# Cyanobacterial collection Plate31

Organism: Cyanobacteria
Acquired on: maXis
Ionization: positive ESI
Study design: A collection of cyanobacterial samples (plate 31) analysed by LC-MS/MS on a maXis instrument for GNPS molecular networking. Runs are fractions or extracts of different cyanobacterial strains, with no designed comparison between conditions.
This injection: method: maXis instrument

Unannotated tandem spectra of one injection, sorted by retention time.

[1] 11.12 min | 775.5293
[
263.1680 [65]
318.2393 [75]
351.2352 [67]
467.1115 [100]
534.4012 [58]
535.4012 [55]
771.5894 [62]
772.5514 [64]
772.6947 [62]
773.5613 [94]
]

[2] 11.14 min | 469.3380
[
211.2245 [23]
248.9276 [18]
295.2423 [17]
314.9785 [16]
320.0141 [17]
329.1751 [27]
418.1670 [16]
466.5311 [100]
467.3729 [64]
467.5409 [69]
]

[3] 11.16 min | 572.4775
[
221.1980 [14]
294.3007 [23]
296.3178 [18]
310.3330 [23]
312.3167 [94]
313.3223 [25]
314.3134 [15]
318.3085 [34]
358.3414 [28]
570.5639 [100]
]

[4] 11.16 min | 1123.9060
[
534.5217 [100]
535.5242 [29]
536.5286 [7]
612.5822 [16]
613.5870 [9]
]

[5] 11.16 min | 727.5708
[
318.3052 [67]
336.3217 [38]
546.3641 [87]
605.3951 [51]
661.6026 [100]
662.6044 [92]
663.6194 [42]
724.7023 [83]
725.6607 [52]
725.7128 [85]
]

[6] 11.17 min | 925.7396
[
336.3203 [23]
534.5202 [24]
612.5832 [100]
613.5858 [65]
615.5895 [15]
629.6501 [68]
630.6456 [24]
922.1575 [13]
922.2092 [17]
923.8203 [22]
]

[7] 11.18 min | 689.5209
[
318.3744 [25]
346.4216 [11]
545.4826 [61]
546.4899 [15]
573.4896 [19]
605.5301 [100]
606.5312 [22]
685.8000 [14]
686.8009 [30]
687.8067 [42]
]

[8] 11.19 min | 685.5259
[
318.3761 [86]
346.4207 [47]
366.3795 [59]
372.4349 [53]
388.4106 [100]
390.4233 [71]
394.4203 [70]
612.6769 [51]
613.6818 [53]
683.7659 [91]
]

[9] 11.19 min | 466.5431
[
131.1428 [61]
135.1740 [62]
139.8660 [68]
263.2626 [71]
323.0012 [61]
329.3122 [78]
364.8258 [69]
371.2836 [67]
429.4165 [65]
464.7136 [100]
]

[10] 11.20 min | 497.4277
[
227.0002 [7]
470.0147 [4]
494.6718 [100]
494.8419 [4]
495.6752 [96]
]

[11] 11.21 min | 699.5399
[
332.3299 [16]
405.3470 [9]
406.3433 [10]
556.5375 [12]
582.5764 [14]
583.5605 [9]
626.5665 [12]
629.6583 [100]
630.6614 [62]
631.6641 [16]
]

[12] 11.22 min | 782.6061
[
318.3033 [6]
336.3219 [100]
337.3255 [29]
338.3293 [6]
469.3737 [7]
469.4355 [9]
629.6610 [8]
778.6982 [12]
779.6702 [9]
780.6917 [7]
]

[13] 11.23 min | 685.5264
[
332.2678 [44]
388.2485 [100]
390.2590 [50]
588.4673 [55]
613.4194 [54]
626.4731 [45]
653.4822 [54]
654.4986 [55]
682.4844 [52]
683.4885 [47]
]

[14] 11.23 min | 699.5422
[
319.2450 [13]
336.2511 [12]
582.4447 [13]
626.4423 [24]
629.5258 [100]
630.5250 [44]
631.5308 [26]
697.4540 [12]
697.5079 [18]
697.5516 [11]
]

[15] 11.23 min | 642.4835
[
130.1612 [24]
318.2409 [75]
350.2302 [100]
362.2327 [15]
447.3166 [22]
621.4808 [47]
627.4681 [16]
627.4852 [22]
639.5096 [26]
640.4981 [30]
]

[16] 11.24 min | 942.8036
[
336.2444 [8]
336.2777 [9]
494.5702 [23]
495.5640 [13]
627.4909 [9]
628.4600 [6]
629.5248 [100]
630.5304 [54]
631.5304 [24]
940.6855 [6]
]

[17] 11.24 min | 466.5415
[
151.1112 [36]
166.1726 [35]
242.2450 [32]
296.2544 [100]
313.9320 [34]
351.0494 [34]
416.2704 [36]
443.3002 [35]
447.1637 [37]
464.5565 [36]
]

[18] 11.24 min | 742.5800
[
318.2391 [62]
334.2370 [56]
434.1585 [65]
447.3169 [100]
471.3260 [75]
491.3020 [93]
544.4025 [65]
670.4949 [60]
673.5479 [94]
697.4623 [68]
]

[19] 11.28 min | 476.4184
[
223.2195 [28]
293.0850 [29]
318.3070 [100]
319.3065 [45]
360.1292 [28]
450.4470 [31]
473.5777 [55]
474.3904 [28]
474.4900 [38]
474.8824 [29]
]

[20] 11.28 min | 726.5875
[
318.3056 [79]
336.3209 [43]
535.3801 [82]
536.3902 [71]
545.3659 [85]
573.3659 [41]
605.4049 [100]
661.6070 [65]
723.5315 [68]
724.5471 [71]
]

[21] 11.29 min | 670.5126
[
146.1463 [56]
263.2179 [51]
318.3067 [100]
361.3080 [88]
380.3121 [46]
556.5849 [47]
600.5802 [59]
601.5886 [36]
655.6762 [70]
667.6428 [47]
]

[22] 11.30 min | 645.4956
[
318.3091 [100]
319.3115 [24]
336.3240 [9]
350.3063 [10]
351.3087 [6]
374.3102 [25]
375.3107 [11]
546.5262 [6]
554.5007 [6]
643.6412 [25]
]

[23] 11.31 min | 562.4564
[
239.2169 [9]
346.3457 [100]
347.3485 [26]
348.3553 [5]
474.4918 [67]
475.4952 [20]
476.4905 [7]
560.5579 [7]
]

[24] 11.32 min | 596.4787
[
318.3326 [100]
319.3351 [28]
]

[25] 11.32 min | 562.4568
[
346.3716 [100]
347.3752 [19]
474.5279 [55]
475.5314 [16]
]

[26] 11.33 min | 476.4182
[
111.1502 [24]
196.1511 [15]
261.3039 [15]
262.2985 [11]
318.3328 [100]
319.3367 [33]
389.4510 [25]
390.4532 [14]
473.5073 [12]
474.5294 [21]
]

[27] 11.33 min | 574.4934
[
294.3284 [25]
296.3432 [100]
297.3478 [31]
312.3421 [61]
313.3456 [14]
318.3304 [18]
499.5176 [12]
499.5248 [15]
571.6053 [32]
572.6294 [80]
]

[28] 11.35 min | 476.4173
[
111.1477 [12]
146.1642 [8]
196.1482 [14]
226.2807 [8]
261.3002 [11]
279.3080 [14]
318.3325 [100]
319.3369 [15]
389.4584 [10]
474.5326 [21]
]

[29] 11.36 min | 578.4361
[
233.2198 [67]
263.2370 [73]
297.3417 [100]
310.3571 [85]
549.8987 [71]
575.5737 [65]
575.6049 [74]
575.7186 [83]
576.5724 [70]
576.6200 [82]
]

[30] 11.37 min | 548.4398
[
184.2096 [9]
251.3031 [8]
332.3964 [100]
333.3991 [31]
350.4206 [6]
469.5157 [5]
474.5028 [6]
507.5768 [6]
545.6725 [5]
546.6746 [20]
]
